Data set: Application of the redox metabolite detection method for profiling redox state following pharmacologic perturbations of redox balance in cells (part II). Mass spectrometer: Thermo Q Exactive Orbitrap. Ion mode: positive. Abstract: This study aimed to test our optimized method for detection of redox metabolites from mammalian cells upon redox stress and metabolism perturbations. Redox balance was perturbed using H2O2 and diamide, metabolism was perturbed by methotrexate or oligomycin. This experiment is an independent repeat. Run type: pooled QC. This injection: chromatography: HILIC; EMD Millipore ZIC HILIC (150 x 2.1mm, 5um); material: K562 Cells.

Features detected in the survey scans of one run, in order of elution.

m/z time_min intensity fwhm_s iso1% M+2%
290.853 1.10 8.5e4 39 - -
577.413 1.10 5.9e4 45 - -
324.806 1.10 5.1e4 29 - -
240.855 1.17 5.3e4 51 - -
74.079 1.21 1.4e5 35 - -
166.975 1.21 6.0e4 24 - -
538.162 1.21 4.9e4 22 - -
342.300 1.25 5.5e4 20 - -
89.060 1.25 5.4e4 24 - -
330.845 1.25 5.1e4 37 - -
168.138 1.25 4.8e4 24 - -
229.191 1.25 4.7e4 9 - -
212.164 1.25 4.7e4 80 - -
113.107 1.28 1.0e6 26 - -
74.099 1.28 3.5e5 7 - -
74.113 1.28 1.2e5 13 - -
121.040 1.28 5.3e4 84 - -
422.383 1.28 5.2e4 15 - -
373.994 1.32 6.4e4 37 - -
290.883 1.32 4.9e4 20 - -
228.123 1.35 4.8e4 15 - -
74.113 1.39 1.1e5 11 - -
235.080 1.39 4.7e4 24 - -
237.196 1.43 6.9e5 43 14 -
296.051 1.43 6.6e4 26 - -
434.334 1.43 5.7e4 61 - -
187.180 1.43 5.3e4 15 - -
274.910 1.46 9.1e4 28 - -
193.143 1.46 5.5e4 13 - -
399.394 1.46 4.8e4 24 - -
128.953 1.50 9.7e5 41 - -
116.070 1.50 5.3e4 20 - -
156.077 1.50 4.7e4 69 - -
838.556 1.61 1.0e6 9 - -
603.534 1.61 8.9e5 11 - -
886.367 1.61 7.0e5 9 - -
855.966 1.64 1.1e6 11 - -
830.566 1.64 1.1e6 9 - -
860.613 1.64 1.1e6 15 52 -
752.555 1.64 1.1e6 13 64 -
722.509 1.64 1.0e6 15 50 -
878.595 1.64 1.0e6 13 - -
742.534 1.64 1.0e6 17 - -
89.950 1.64 9.5e5 9 - -
536.164 1.64 9.5e5 11 59 -
782.082 1.64 9.4e5 9 - -
93.065 1.64 9.0e5 9 - -
854.566 1.64 9.0e5 9 - -
93.063 1.64 8.7e5 9 - -
546.413 1.64 8.6e5 9 155 -
740.520 1.64 7.9e5 21 - -
538.518 1.64 7.2e5 11 - -
799.600 1.64 6.9e5 13 - -
880.581 1.64 6.6e5 9 - -
89.842 1.64 6.1e5 15 - -
77.909 1.64 5.9e5 9 - -
762.524 1.64 5.5e5 9 - -
77.908 1.64 4.6e5 9 - -
94.505 1.64 4.4e5 11 - -
691.544 1.68 1.1e6 19 - -
279.158 1.68 9.1e5 15 - -
764.556 1.68 9.1e5 15 - -
84.732 1.68 8.8e5 19 - -
805.506 1.68 8.7e5 9 - -
89.841 1.68 6.8e5 9 - -
769.485 1.68 5.9e5 9 - -
86.951 1.68 5.3e5 9 - -
89.617 1.68 4.3e5 15 - -
94.507 1.68 4.0e5 13 - -
820.619 1.72 1.1e6 17 - -
786.673 1.72 8.9e5 17 - -
761.643 1.72 8.4e5 15 - -
862.628 1.72 8.4e5 21 - -
822.633 1.72 7.3e5 13 - -
84.730 1.72 7.2e5 19 - -
399.250 1.72 6.0e5 11 - -
858.594 1.72 5.4e5 11 - -
78.615 1.72 3.5e5 15 - -
729.589 1.75 1.0e6 21 - -
650.437 1.75 9.1e5 11 - -
690.506 1.75 8.8e5 19 - -
812.669 1.75 8.8e5 25 - -
78.503 1.75 8.7e5 19 - -
770.565 1.75 8.4e5 21 - -
689.557 1.75 8.4e5 23 - -
664.526 1.75 7.8e5 15 - -
692.520 1.75 7.4e5 15 - -
78.502 1.75 7.3e5 19 - -
125.000 1.75 6.6e5 13 - -
801.617 1.75 6.4e5 19 - -
401.341 1.75 6.3e5 11 - -
87.623 1.75 6.0e5 11 - -
797.620 1.75 5.3e5 11 - -
489.356 1.75 5.0e5 8 - -
726.538 1.75 4.8e5 21 - -
81.618 1.75 4.8e5 8 - -
868.569 1.75 4.6e5 11 - -
87.621 1.75 4.4e5 17 - -
82.731 1.75 4.1e5 17 - -
82.951 1.75 3.3e5 8 - -
